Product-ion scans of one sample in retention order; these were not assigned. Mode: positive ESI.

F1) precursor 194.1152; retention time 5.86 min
M (5-25%): 76.019,133.079,135.042,136.045,152.954,169.966
Vs (above 60% of base peak): 194.113

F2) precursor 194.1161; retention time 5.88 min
M (5-25%): 90.947,119.007,136.045,140.995,148.982,151.944,165.005
S (25-60%): 137.957,149.012,153.983
Vs (above 60% of base peak): 135.040

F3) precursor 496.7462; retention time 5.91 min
W (below 5%): 149.134,185.003,201.010,459.340
M (5-25%): 161.133,170.997,203.039,231.029,305.016,323.030,449.233,451.069,476.235,476.727,486.239,486.741
Vs (above 60% of base peak): 485.238,485.742

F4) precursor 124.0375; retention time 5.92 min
W (below 5%): 90.949,106.025,113.959
Vs (above 60% of base peak): 124.038

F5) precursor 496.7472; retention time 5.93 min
M (5-25%): 83.081,161.134,201.161,230.081,249.021,257.196,306.039,318.681,323.195,345.286,383.056,451.087,476.231,476.741,482.753,486.242
S (25-60%): 485.743
Vs (above 60% of base peak): 485.241

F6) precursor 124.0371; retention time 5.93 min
W (below 5%): 109.941,113.967
Vs (above 60% of base peak): 124.037

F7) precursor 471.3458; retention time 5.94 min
M (5-25%): 147.119,163.148,171.117,173.130,185.130,199.142,203.174,207.172,233.152,369.200,453.336,454.334
S (25-60%): 119.084,135.114,149.130,187.143,469.238
Vs (above 60% of base peak): 471.346

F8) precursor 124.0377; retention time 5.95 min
W (below 5%): 80.051,105.047,109.941,122.022
Vs (above 60% of base peak): 124.039

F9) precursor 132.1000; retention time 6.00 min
W (below 5%): 88.012,109.026
M (5-25%): 90.976,122.019
Vs (above 60% of base peak): 86.096,132.099

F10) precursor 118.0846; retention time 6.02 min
W (below 5%): 107.134
M (5-25%): 97.016,107.026,107.091
Vs (above 60% of base peak): 118.084

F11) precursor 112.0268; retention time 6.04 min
M (5-25%): 81.010,89.006,90.015,90.942,93.019,98.004,105.010
S (25-60%): 100.013
Vs (above 60% of base peak): 112.026

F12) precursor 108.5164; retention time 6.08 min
W (below 5%): 97.510
M (5-25%): 89.503,96.010
S (25-60%): 87.004
Vs (above 60% of base peak): 98.510

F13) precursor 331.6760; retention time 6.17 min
M (5-25%): 120.092,173.134,189.108,261.129,262.225,266.150,279.146,295.228,308.835,309.164,312.800,316.318,321.165,329.176
S (25-60%): 270.134,317.666,320.675
Vs (above 60% of base peak): 320.167

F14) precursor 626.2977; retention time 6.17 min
M (5-25%): 367.289,463.100,475.255,539.272,541.276,558.278,576.280,594.296,595.261,603.416,621.288,622.288,623.029
S (25-60%): 557.277,575.294,593.294,604.290
Vs (above 60% of base peak): 603.283

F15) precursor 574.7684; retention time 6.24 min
M (5-25%): 161.131,175.147,201.011,203.171,219.015,261.025,279.039,425.096,469.363,482.088,483.078,554.258,554.760,564.260,564.765
S (25-60%): 481.088
Vs (above 60% of base peak): 563.260,563.763

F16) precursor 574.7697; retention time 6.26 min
M (5-25%): 107.083,127.039,129.054,185.115,261.024,279.033,299.145,337.195,481.085,526.506,541.096,554.262,554.406,554.752,564.272
S (25-60%): 373.223
Vs (above 60% of base peak): 563.260,563.760

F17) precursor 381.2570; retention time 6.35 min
M (5-25%): 83.087,97.105,129.049,144.107,147.978,185.070,185.093,210.182,216.878,234.043,245.106,297.139,304.989,329.247,334.254,357.229,361.771
Vs (above 60% of base peak): 381.256

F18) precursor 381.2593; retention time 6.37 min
M (5-25%): 174.987,187.157,228.166,245.042,258.181,266.929,269.047,282.042,291.149,294.172,319.139,329.182,339.221,347.947,348.108,367.007,379.242
Vs (above 60% of base peak): 381.259

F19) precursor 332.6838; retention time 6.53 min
M (5-25%): 159.028,161.097,209.051,218.144,222.246,236.160,248.132,262.146,275.165,289.122,312.285
S (25-60%): 231.144,249.146,279.137,280.148,295.123
Vs (above 60% of base peak): 240.143,271.139

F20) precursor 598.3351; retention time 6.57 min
W (below 5%): 119.085,163.064,189.146,209.058,227.173,305.021,368.165,373.269,415.213,562.320,576.316,581.327,593.531
M (5-25%): 190.048,355.264,575.320
S (25-60%): 162.052
Vs (above 60% of base peak): 208.059

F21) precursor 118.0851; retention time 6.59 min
M (5-25%): 76.936,90.904,97.013
Vs (above 60% of base peak): 118.084

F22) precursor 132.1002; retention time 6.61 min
M (5-25%): 92.900,98.980
S (25-60%): 86.096
Vs (above 60% of base peak): 132.100

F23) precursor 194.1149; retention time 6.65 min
M (5-25%): 107.047,107.958,116.001,120.995,135.042,136.044,145.017,145.062,147.011,167.065,167.120,169.959,172.989,178.991,182.778,185.018,188.965
Vs (above 60% of base peak): 194.117

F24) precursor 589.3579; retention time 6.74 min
M (5-25%): 109.062,150.097,273.130,299.145,352.219,357.278,388.243,553.341,571.354
S (25-60%): 107.084,125.095,149.093,185.116,203.126,351.216,369.223
Vs (above 60% of base peak): 167.105,387.237

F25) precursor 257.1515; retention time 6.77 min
M (5-25%): 109.098,167.035,188.092,197.104,204.109,207.118,216.128,235.140,236.804,237.138,245.144,245.189
S (25-60%): 224.120,233.127,255.150
Vs (above 60% of base peak): 225.131,234.133,246.142

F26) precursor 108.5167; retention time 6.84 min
S (25-60%): 89.909
Vs (above 60% of base peak): 78.000,87.008,93.020,96.007,97.016,105.031

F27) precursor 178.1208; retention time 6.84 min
M (5-25%): 91.038,95.878,119.050,133.082,135.925,149.011,150.148,155.972,167.025,168.074
Vs (above 60% of base peak): 178.120

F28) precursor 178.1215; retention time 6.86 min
M (5-25%): 91.053,121.057,145.012,149.011,167.020
S (25-60%): 119.047
Vs (above 60% of base peak): 178.119

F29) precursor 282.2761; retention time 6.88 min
W (below 5%): 82.065,93.064,99.990,113.093,136.118,175.021,180.992,192.955,210.972,264.268,271.125
M (5-25%): 129.089,136.930,243.140,249.121,252.271,265.244
Vs (above 60% of base peak): 282.276

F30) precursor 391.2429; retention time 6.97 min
M (5-25%): 167.034,193.078,201.048,212.016,232.992,241.186,263.940,278.288,282.978,302.115,333.284,346.201,353.033,369.112,369.166,374.204,382.219
Vs (above 60% of base peak): 391.246

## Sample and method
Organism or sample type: Mus musculus
Acquired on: maXis
Genotype: wild type
Treatment: normal chow diet
Time: 11 months
Material: feces
Antibiotics: none
Health: NASH,lean, adenomas
Extract: ethanol-water (9:1)
Method: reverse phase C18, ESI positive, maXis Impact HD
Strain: C57Bl/6
Study: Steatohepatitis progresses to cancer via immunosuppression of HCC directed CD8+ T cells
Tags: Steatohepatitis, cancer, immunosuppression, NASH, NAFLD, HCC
